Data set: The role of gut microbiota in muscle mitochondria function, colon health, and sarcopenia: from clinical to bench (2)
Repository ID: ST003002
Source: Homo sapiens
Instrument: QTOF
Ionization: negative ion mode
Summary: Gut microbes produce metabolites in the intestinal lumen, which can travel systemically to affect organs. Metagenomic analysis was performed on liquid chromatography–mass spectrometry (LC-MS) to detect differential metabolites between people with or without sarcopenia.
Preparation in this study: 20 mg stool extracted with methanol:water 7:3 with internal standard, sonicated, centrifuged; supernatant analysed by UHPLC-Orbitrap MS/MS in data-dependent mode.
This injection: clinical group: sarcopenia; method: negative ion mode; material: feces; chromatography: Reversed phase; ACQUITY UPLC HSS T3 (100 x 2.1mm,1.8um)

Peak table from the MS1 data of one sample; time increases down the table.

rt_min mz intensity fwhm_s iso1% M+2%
10.55 201.906 2.5e2 4 - -
10.56 529.866 5.9e2 141 - -
10.56 248.902 3.5e2 6 - -
10.57 307.203 8.9e2 4 - -
10.57 225.221 5.4e2 3 - -
10.57 309.201 2.5e2 2 - -
10.58 334.222 6.9e2 5 - -
10.58 347.234 4.9e2 2 - -
10.60 955.967 4.0e2 25 - -
10.60 235.820 3.7e2 17 - -
10.62 174.967 3.5e2 13 - -
10.65 155.865 3.6e2 6 - -
10.66 253.793 5.8e2 13 - -
10.66 325.183 3.1e2 6 - -
10.66 160.939 2.9e2 4 - -
10.75 465.301 2.9e2 3 - -
10.75 599.365 5.0e2 19 - -
10.75 249.962 3.9e2 45 - -
10.78 483.240 5.4e2 6 - -
10.79 311.168 7.9e2 21 - -
10.82 253.217 4.7e2 3 - -
10.82 101.925 4.2e2 8 - -
10.84 351.266 1.4e3 3 - -
10.84 138.890 8.5e2 5 - -
10.84 353.264 4.5e2 3 - -
10.84 375.311 4.0e2 2 - -
10.85 377.268 4.8e2 5 - -
10.85 415.215 4.4e2 2 - -
10.85 159.919 3.9e2 9 - -
10.86 84.939 4.2e2 4 - -
10.89 155.865 3.5e2 13 - -
10.90 153.868 6.6e2 8 - -
10.90 255.791 2.9e2 3 - -
10.90 253.794 4.5e2 4 - -
10.92 195.810 3.2e2 9 - -
10.96 241.216 1.0e3 3 - -
10.96 114.989 4.0e2 7 - -
10.97 236.816 7.0e2 24 - -
10.99 190.944 3.2e2 8 - -
11.00 481.297 1.3e3 13 31 -
11.00 235.820 6.0e2 17 - -
11.03 113.926 5.9e2 22 - -
11.03 114.990 2.6e2 6 - -
11.04 162.914 8.1e2 23 - -
11.04 377.281 4.7e2 3 - -
11.04 178.843 3.4e2 9 - -
11.05 365.246 9.0e2 3 - -
11.05 529.118 7.7e2 2 - -
11.05 258.863 7.6e2 16 - -
11.05 101.925 4.5e2 12 - -
11.05 429.194 9.9e2 2 - -
11.05 159.919 5.5e2 17 - -
11.05 180.842 3.4e2 9 - -
11.05 340.866 3.4e2 2 - -
11.05 86.954 3.1e2 4 - -
11.05 441.136 3.0e2 3 - -
11.06 97.931 7.1e2 12 - -
11.06 581.148 5.5e2 3 - -
11.07 481.225 8.3e2 3 - -
11.07 341.212 5.2e2 3 - -
11.08 132.876 4.1e2 3 - -
11.10 482.301 2.8e2 7 - -
11.10 60.988 6.0e2 66 - -
11.15 156.944 1.2e3 10 - -
11.15 375.265 5.7e2 3 - -
11.15 243.899 4.9e2 4 - -
11.15 579.134 1.3e3 3 37 -
11.15 325.183 1.2e3 12 - -
11.15 217.853 7.9e2 3 - -
11.15 199.850 7.1e2 18 - -
11.15 84.939 7.0e2 6 - -
11.16 82.954 3.3e2 2 - -
11.17 340.866 4.1e2 3 - -
11.20 459.342 3.8e2 3 - -
11.22 521.292 6.5e2 29 - -
11.23 155.865 6.1e2 5 - -
11.23 204.970 5.6e2 131 - -
11.24 153.868 7.8e2 6 - -
11.25 253.793 4.2e2 4 - -
11.26 768.861 4.0e2 151 - -
11.29 159.919 3.6e2 4 - -
11.31 983.989 3.8e2 77 - -
11.34 174.966 3.7e2 11 - -
11.35 339.199 4.7e2 16 - -
11.36 465.303 7.1e2 37 - -
11.36 469.912 2.8e2 5 - -
11.37 190.945 3.1e2 4 - -
11.39 79.958 2.7e2 9 - -
11.39 114.989 4.0e2 20 - -
11.40 363.941 8.1e2 132 - -
11.41 786.838 2.8e2 5 - -
11.45 216.853 2.7e2 7 - -
11.48 146.966 2.6e2 6 - -
11.51 268.953 8.7e2 157 - -
11.53 461.357 4.0e2 2 - -
11.54 258.863 4.0e2 6 - -
11.55 355.157 5.2e2 2 - -
11.55 113.926 2.6e2 3 - -
11.56 248.902 4.2e2 5 - -
11.56 174.967 3.9e2 12 - -
11.56 97.931 3.4e2 13 - -
11.57 514.891 1.1e3 195 - -
11.57 469.911 3.4e2 13 - -
11.57 138.890 3.2e2 13 - -
11.62 339.199 3.5e2 4 - -
11.69 258.863 2.8e2 8 - -
11.71 381.172 4.0e2 2 - -
11.71 96.959 2.7e2 4 - -
11.72 1036.991 6.3e2 191 - -
11.74 138.890 3.6e2 2 - -
11.74 983.990 2.4e2 8 - -
11.76 284.931 6.6e2 100 - -
11.76 160.939 4.6e2 18 - -
11.76 612.893 4.4e2 104 - -
11.76 656.882 2.7e2 7 - -
11.77 226.977 8.4e2 73 - -
11.77 84.939 3.3e2 9 - -
11.80 110.984 9.2e2 148 - -
11.80 786.838 3.3e2 17 - -
11.81 469.911 2.7e2 7 - -
11.83 282.250 4.7e2 4 - -
11.84 520.908 9.6e2 136 - -
11.84 393.276 3.7e2 2 - -
11.84 770.861 4.2e2 143 - -
11.88 500.912 4.6e2 150 - -
11.88 955.970 2.8e2 7 - -
11.90 634.888 5.7e2 161 - -
11.92 234.819 3.5e2 8 - -
11.92 786.838 3.1e2 10 - -
11.93 650.865 5.2e2 138 - -
11.94 983.989 3.1e2 7 - -
11.97 364.938 6.9e2 121 - -
11.98 269.247 4.2e2 5 - -
11.98 499.915 5.9e2 155 - -
12.01 249.963 4.7e2 50 - -
12.06 112.933 2.9e2 2 - -
12.07 197.962 9.0e2 3 - -
12.07 156.944 6.8e2 4 - -
12.07 485.281 4.5e2 2 - -
12.07 174.967 3.8e2 23 - -
12.08 201.906 1.1e3 2 - -
12.08 103.977 1.0e3 3 - -
12.08 97.932 6.0e2 3 - -
12.08 523.302 4.1e2 4 - -
12.08 307.263 7.8e2 4 - -
12.09 101.002 1.2e3 3 - -
12.09 575.295 4.5e2 2 - -
12.09 138.019 4.2e2 2 - -
12.10 363.251 1.1e3 3 - -
12.10 509.286 7.3e2 5 - -
12.12 381.008 1.2e3 2 - -
12.12 365.030 9.0e2 2 - -
12.12 269.248 6.1e2 5 - -
12.12 255.231 5.8e2 4 - -
12.12 279.232 4.6e2 2 - -
12.13 201.957 9.2e2 3 - -
12.13 538.995 6.2e2 6 - -
12.13 254.997 3.5e2 2 - -
12.14 157.035 1.2e3 3 - -
12.14 599.005 9.9e2 3 - -
12.14 346.011 8.5e2 2 - -
12.14 696.982 5.3e2 5 - -
12.15 674.991 1.2e3 3 - -
12.15 156.982 1.0e3 7 - -
12.15 361.988 7.2e2 9 - -
12.15 756.993 6.6e2 2 - -
12.15 334.974 5.8e2 7 - -
12.15 336.970 2.9e2 3 - -
12.16 536.972 1.3e3 4 - -
12.16 694.960 5.9e2 3 - -
12.16 129.023 5.1e2 7 - -
12.16 832.978 4.3e2 2 - -
12.16 535.974 4.2e2 3 - -
12.16 300.009 3.6e2 5 - -
12.17 708.939 1.3e3 3 - -
12.17 848.956 1.1e3 3 - -
12.17 377.966 9.2e2 11 - -
12.17 790.942 7.9e2 3 - -
12.17 554.945 6.3e2 4 - -
12.17 352.942 4.8e2 10 - -
12.17 930.958 4.6e2 2 - -
12.17 866.929 4.5e2 2 - -
12.17 412.985 3.9e2 4 - -
12.17 618.974 3.4e2 3 - -
12.18 632.955 9.2e2 4 - -
12.18 474.966 7.5e2 6 - -
12.18 414.928 6.4e2 4 - -
12.18 710.938 6.2e2 2 - -
12.18 568.925 5.0e2 4 - -
12.18 386.892 4.4e2 4 - -
12.18 570.920 4.2e2 3 - -
12.18 792.939 4.0e2 2 - -
12.18 649.200 3.0e2 2 - -
12.18 174.992 8.2e2 8 - -
12.18 370.918 7.2e2 5 - -
12.18 131.973 6.0e2 5 - -
12.18 396.956 5.0e2 3 - -
12.18 650.931 4.6e2 3 - -
12.18 634.952 4.4e2 4 - -
12.18 428.963 4.3e2 3 - -
